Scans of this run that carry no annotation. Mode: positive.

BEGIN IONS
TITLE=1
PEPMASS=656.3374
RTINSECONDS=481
656.338 100
184.072 11
653.431 7
186.078 3
654.421 3
654.835 2
355.215 2
END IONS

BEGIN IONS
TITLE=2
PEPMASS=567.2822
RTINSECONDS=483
567.283 100
565.352 2
282.280 1
310.312 1
564.400 1
382.341 1
311.302 1
162.099 1
564.349 1
327.339 1
226.951 1
565.293 1
END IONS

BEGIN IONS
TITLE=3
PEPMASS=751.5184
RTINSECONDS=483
751.518 100
749.432 2
732.414 2
605.398 2
END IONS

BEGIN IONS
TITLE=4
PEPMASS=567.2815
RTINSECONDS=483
567.281 100
565.370 3
564.354 1
282.276 1
310.312 1
564.630 1
210.968 1
163.071 1
327.345 1
END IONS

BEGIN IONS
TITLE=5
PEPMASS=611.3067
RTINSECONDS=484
611.308 100
609.396 2
609.351 2
343.226 2
200.950 2
174.054 2
283.258 1
184.077 1
214.144 1
180.102 1
551.335 1
END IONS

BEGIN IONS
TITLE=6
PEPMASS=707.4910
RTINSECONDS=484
707.490 100
184.073 25
705.423 3
185.075 2
519.291 1
140.065 1
425.206 1
86.100 1
END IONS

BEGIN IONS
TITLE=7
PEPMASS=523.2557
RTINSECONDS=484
523.255 100
521.325 4
184.073 4
391.221 3
251.065 2
341.304 2
121.103 1
171.098 1
381.162 1
465.283 1
228.140 1
END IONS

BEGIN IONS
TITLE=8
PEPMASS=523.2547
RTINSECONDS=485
523.254 100
251.068 7
521.319 4
184.073 4
391.222 4
341.307 2
171.099 2
120.966 1
503.272 1
463.245 1
142.025 1
125.095 1
END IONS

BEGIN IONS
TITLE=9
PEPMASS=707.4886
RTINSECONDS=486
184.073 100
707.491 47
185.076 4
END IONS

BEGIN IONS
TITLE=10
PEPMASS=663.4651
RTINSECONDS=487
663.465 100
317.205 6
661.445 3
660.449 3
301.202 2
136.060 2
184.074 2
341.301 2
END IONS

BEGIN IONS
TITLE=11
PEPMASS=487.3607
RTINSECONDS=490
487.361 100
375.172 32
319.110 23
263.047 11
376.176 8
320.116 4
431.235 2
264.050 2
317.205 1
377.181 1
265.051 1
432.245 1
END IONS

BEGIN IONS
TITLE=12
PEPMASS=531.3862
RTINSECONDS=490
531.386 100
164.009 10
120.967 7
529.344 2
195.001 1
375.171 1
109.099 1
529.313 1
355.217 1
149.132 1
END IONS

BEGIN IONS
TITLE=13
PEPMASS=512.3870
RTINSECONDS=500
142.026 100
509.278 20
369.350 16
147.118 11
510.281 10
135.119 9
161.133 7
95.085 6
109.102 6
121.102 5
149.131 5
97.100 4
370.352 4
123.116 3
143.034 3
163.150 3
END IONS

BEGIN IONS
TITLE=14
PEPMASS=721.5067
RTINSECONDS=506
721.504 100
184.073 39
719.439 9
718.488 4
538.318 3
END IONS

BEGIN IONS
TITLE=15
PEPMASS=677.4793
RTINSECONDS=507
677.479 100
184.073 43
675.439 6
461.276 2
674.448 2
185.076 2
END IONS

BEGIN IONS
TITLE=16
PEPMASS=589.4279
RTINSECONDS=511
589.429 100
411.364 43
587.549 29
412.368 12
558.015 7
587.393 4
519.266 4
317.170 3
221.071 3
304.264 2
140.068 2
520.257 2
413.374 2
END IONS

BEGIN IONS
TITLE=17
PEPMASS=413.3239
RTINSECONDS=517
413.325 100
345.238 12
123.040 4
147.115 4
163.111 3
346.250 3
END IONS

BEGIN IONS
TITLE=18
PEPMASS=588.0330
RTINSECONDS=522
588.030 100
558.019 30
586.040 16
585.409 14
317.173 12
475.991 11
559.025 11
89.059 9
END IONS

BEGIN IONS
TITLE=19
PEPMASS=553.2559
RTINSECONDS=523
553.256 100
550.629 96
551.632 38
419.180 6
298.350 4
551.355 3
END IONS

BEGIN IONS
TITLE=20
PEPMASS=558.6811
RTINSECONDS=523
558.682 100
515.313 12
555.263 9
181.082 7
261.142 7
177.112 6
133.088 6
555.390 5
END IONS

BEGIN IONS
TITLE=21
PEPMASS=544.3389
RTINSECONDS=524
544.340 100
119.084 15
374.378 9
142.941 8
216.924 7
263.123 6
311.296 6
181.085 6
391.237 5
542.377 5
END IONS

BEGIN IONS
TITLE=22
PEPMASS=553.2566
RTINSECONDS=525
553.255 100
550.630 87
551.633 49
419.181 7
551.388 4
298.348 3
529.663 3
529.326 3
END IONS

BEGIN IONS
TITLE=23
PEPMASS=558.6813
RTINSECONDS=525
558.681 100
515.314 11
555.275 10
261.145 9
544.474 9
188.103 7
555.399 6
END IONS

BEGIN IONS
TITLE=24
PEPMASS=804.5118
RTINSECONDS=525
804.511 100
89.058 5
184.070 4
801.502 4
802.516 3
END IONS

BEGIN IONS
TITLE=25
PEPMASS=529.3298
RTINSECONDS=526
529.330 100
142.027 16
119.085 14
200.955 7
133.089 6
93.071 6
489.340 5
107.085 5
END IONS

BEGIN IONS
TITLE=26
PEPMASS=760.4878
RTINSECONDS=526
760.486 100
133.087 3
758.496 3
757.476 1
166.088 1
758.679 1
758.013 1
253.143 1
END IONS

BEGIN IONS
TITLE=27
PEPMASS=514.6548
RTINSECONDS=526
514.653 100
142.026 25
512.297 7
377.226 7
200.074 7
END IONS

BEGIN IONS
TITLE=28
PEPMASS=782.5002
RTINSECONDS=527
782.500 100
779.535 3
780.537 3
133.086 3
144.076 3
177.113 3
779.477 2
780.487 2
END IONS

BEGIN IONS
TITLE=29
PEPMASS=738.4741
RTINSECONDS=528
738.474 100
308.089 1
184.070 1
179.049 1
89.060 1
133.084 1
735.472 1
144.076 1
735.528 1
177.116 1
736.492 1
556.458 1
221.139 1
146.097 1
END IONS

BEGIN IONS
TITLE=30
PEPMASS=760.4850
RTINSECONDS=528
760.485 100
757.468 2
133.086 2
125.098 1
716.458 1
758.497 1
166.090 1
757.515 1
89.059 1
188.105 1
758.437 1
END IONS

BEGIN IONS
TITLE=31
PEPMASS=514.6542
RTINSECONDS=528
514.655 100
142.025 18
89.062 14
256.268 11
512.372 10
END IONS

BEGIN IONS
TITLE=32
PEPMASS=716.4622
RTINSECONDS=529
716.460 100
89.059 2
133.085 1
177.115 1
184.073 1
109.101 1
144.076 1
345.237 1
377.215 1
714.421 1
END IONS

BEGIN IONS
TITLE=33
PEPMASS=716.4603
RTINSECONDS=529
716.461 100
713.436 1
184.076 1
133.083 1
397.216 1
89.060 1
714.463 1
80.949 1
END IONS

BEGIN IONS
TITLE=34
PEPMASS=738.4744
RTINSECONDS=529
738.473 100
735.524 8
736.517 3
735.466 2
89.062 1
144.075 1
251.127 1
345.241 1
308.087 1
736.451 1
177.111 1
672.941 1
165.098 1
487.325 1
127.110 1
702.419 1
221.143 1
283.264 1
465.231 1
736.798 1
END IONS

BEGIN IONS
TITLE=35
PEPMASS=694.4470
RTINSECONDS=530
694.447 100
691.497 1
351.230 1
692.492 1
691.435 1
177.112 1
345.236 1
89.060 1
144.080 1
133.085 1
END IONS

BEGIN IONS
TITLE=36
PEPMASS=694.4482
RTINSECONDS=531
694.447 100
691.498 4
692.496 2
133.085 1
89.061 1
184.073 1
144.078 1
692.442 1
177.110 1
END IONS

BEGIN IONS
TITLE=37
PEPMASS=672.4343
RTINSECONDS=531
672.434 100
133.087 1
669.426 1
89.059 1
345.210 1
END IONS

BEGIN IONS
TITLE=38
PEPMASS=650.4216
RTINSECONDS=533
650.421 100
647.471 4
648.471 3
133.087 1
647.416 1
177.113 1
END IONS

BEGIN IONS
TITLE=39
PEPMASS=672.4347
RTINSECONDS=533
672.434 100
669.426 1
669.488 1
515.366 1
669.335 1
670.455 1
133.087 1
END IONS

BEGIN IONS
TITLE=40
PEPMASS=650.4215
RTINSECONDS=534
650.420 100
647.469 8
648.473 5
301.211 1
184.071 1
289.160 1
181.083 1
369.188 1
89.060 1
283.267 1
511.487 1
END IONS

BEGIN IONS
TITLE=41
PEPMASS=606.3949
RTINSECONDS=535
606.395 100
603.445 10
604.446 4
102.067 1
331.219 1
401.294 1
123.041 1
283.259 1
517.318 1
341.303 1
89.061 1
181.087 1
307.193 1
133.087 1
177.111 1
603.305 1
413.293 1
305.166 1
END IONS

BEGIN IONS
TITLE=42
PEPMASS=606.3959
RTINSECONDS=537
606.395 100
603.443 11
604.440 3
535.344 2
604.378 2
517.330 1
123.040 1
567.366 1
301.213 1
604.339 1
89.061 1
283.265 1
140.066 1
177.112 1
255.121 1
536.347 1
211.095 1
120.969 1
305.177 1
133.085 1
603.539 1
517.374 1
END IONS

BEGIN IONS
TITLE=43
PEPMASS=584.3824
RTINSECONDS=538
584.382 100
397.369 13
398.371 4
558.019 4
581.402 3
581.368 2
155.010 2
301.211 2
410.363 2
123.043 2
303.213 2
582.398 2
302.218 2
140.068 1
173.018 1
565.383 1
193.083 1
393.974 1
569.534 1
106.051 1
209.083 1
466.238 1
END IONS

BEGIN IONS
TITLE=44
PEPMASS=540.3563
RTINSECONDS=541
540.355 100
142.026 7
355.069 6
537.275 5
223.066 3
299.062 3
225.043 2
357.069 2
200.951 2
281.048 2
537.394 2
537.341 2
300.064 2
285.008 2
356.068 2
177.110 2
185.121 1
267.000 1
286.010 1
508.265 1
133.085 1
207.029 1
END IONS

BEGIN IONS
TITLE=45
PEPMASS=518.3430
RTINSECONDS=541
518.343 100
515.391 15
516.399 8
350.379 4
299.064 2
515.281 1
144.078 1
293.134 1
137.059 1
223.093 1
END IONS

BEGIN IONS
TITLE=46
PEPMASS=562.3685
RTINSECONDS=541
562.367 100
559.130 69
560.128 55
282.280 31
310.311 26
559.417 11
299.304 8
327.338 5
281.292 4
309.327 4
559.350 4
560.429 3
283.285 3
411.369 3
121.067 3
311.317 3
END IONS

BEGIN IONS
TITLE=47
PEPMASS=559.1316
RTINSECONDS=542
559.131 100
557.356 5
261.146 4
557.430 4
281.047 3
557.251 3
358.077 3
158.965 3
181.079 3
357.067 3
123.045 2
237.109 2
END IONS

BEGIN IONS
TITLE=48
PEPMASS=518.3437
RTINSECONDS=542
518.341 100
350.379 13
516.391 6
515.398 6
368.387 5
515.333 3
133.084 3
299.060 3
197.076 3
351.381 2
209.080 2
281.045 2
399.285 2
END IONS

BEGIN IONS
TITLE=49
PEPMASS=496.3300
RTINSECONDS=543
496.328 100
494.561 10
123.042 9
195.100 8
251.119 7
494.355 4
494.443 4
237.111 3
97.102 3
237.141 3
END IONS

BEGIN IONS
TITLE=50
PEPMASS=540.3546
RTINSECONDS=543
540.356 100
142.027 32
537.279 15
501.338 13
537.375 12
538.374 10
355.069 10
299.064 9
286.007 9
267.001 8
123.040 7
140.067 7
224.068 7
293.134 6
285.009 6
357.067 6
538.289 6
265.253 5
281.058 5
205.122 5
284.291 5
107.085 4
END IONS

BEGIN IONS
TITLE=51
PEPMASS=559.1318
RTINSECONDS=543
559.130 100
557.340 13
235.130 10
140.066 8
557.434 7
347.252 6
287.012 6
233.116 6
283.049 5
377.238 5
120.965 5
349.272 5
197.078 4
556.364 4
223.085 4
487.377 4
164.930 4
225.059 4
END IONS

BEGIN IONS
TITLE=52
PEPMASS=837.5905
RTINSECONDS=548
837.591 100
835.539 9
834.534 6
835.451 5
197.076 5
575.435 4
523.365 4
545.337 4
835.656 3
341.152 3
283.019 3
207.101 3
329.152 2
479.264 2
522.349 2
END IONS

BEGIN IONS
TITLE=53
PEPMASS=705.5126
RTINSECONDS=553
705.513 100
184.074 34
703.478 12
542.445 6
226.948 5
327.143 4
123.079 4
END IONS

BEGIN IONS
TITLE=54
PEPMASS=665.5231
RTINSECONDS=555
524.505 100
525.509 42
662.490 31
311.296 22
312.292 13
663.471 13
526.515 7
507.498 4
313.297 4
661.484 3
123.041 3
END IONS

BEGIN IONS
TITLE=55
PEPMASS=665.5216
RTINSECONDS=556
524.503 100
525.507 44
662.489 21
311.296 14
312.292 11
663.448 8
506.491 6
526.510 5
294.282 3
283.259 3
END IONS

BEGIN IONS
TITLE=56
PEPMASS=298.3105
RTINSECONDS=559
298.310 100
102.093 10
END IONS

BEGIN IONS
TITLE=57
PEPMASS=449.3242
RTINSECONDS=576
449.324 100
447.323 32
165.089 9
447.373 5
140.070 4
80.948 4
209.080 3
277.140 3
447.230 3
END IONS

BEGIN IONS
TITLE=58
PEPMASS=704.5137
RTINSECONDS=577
701.521 100
560.501 96
580.496 79
658.478 78
475.451 58
544.471 56
702.520 48
659.484 47
562.484 46
561.506 37
581.503 33
212.060 32
563.485 28
516.477 25
545.476 25
334.272 24
184.075 22
578.513 20
476.456 18
538.519 16
534.489 16
348.291 16
END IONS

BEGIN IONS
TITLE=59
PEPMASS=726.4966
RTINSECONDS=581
723.501 100
724.503 40
602.481 27
582.548 15
185.992 11
603.485 10
726.507 10
599.440 9
600.428 9
583.558 9
723.597 7
197.091 6
685.425 6
587.555 6
239.133 5
110.023 5
290.170 5
END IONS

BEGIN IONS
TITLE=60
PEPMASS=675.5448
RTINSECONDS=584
538.520 100
184.073 27
539.523 21
326.307 10
536.501 7
520.509 6
537.507 3
END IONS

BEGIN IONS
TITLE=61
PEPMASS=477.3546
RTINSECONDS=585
477.355 100
184.886 7
417.368 6
475.305 5
80.948 4
141.065 4
307.101 4
END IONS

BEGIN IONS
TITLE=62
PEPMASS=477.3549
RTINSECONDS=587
477.355 100
475.328 5
184.887 5
475.382 3
474.405 3
140.067 3
242.844 3
475.253 2
355.177 2
END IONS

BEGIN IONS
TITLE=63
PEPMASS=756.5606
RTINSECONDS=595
756.561 100
488.149 1
502.334 1
531.194 1
121.100 1
475.187 1
411.369 1
184.073 1
753.534 1
197.079 1
445.323 1
217.106 1
532.184 1
END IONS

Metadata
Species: Homo sapiens
MS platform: maXis
Study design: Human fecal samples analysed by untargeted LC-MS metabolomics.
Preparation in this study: C18 reversed-phase UPLC coupled to Bruker Daltonics maXis Impact QTOF mass spectrometer.
Material: feces
Method: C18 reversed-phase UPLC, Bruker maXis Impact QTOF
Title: ONR - Human- QTOF
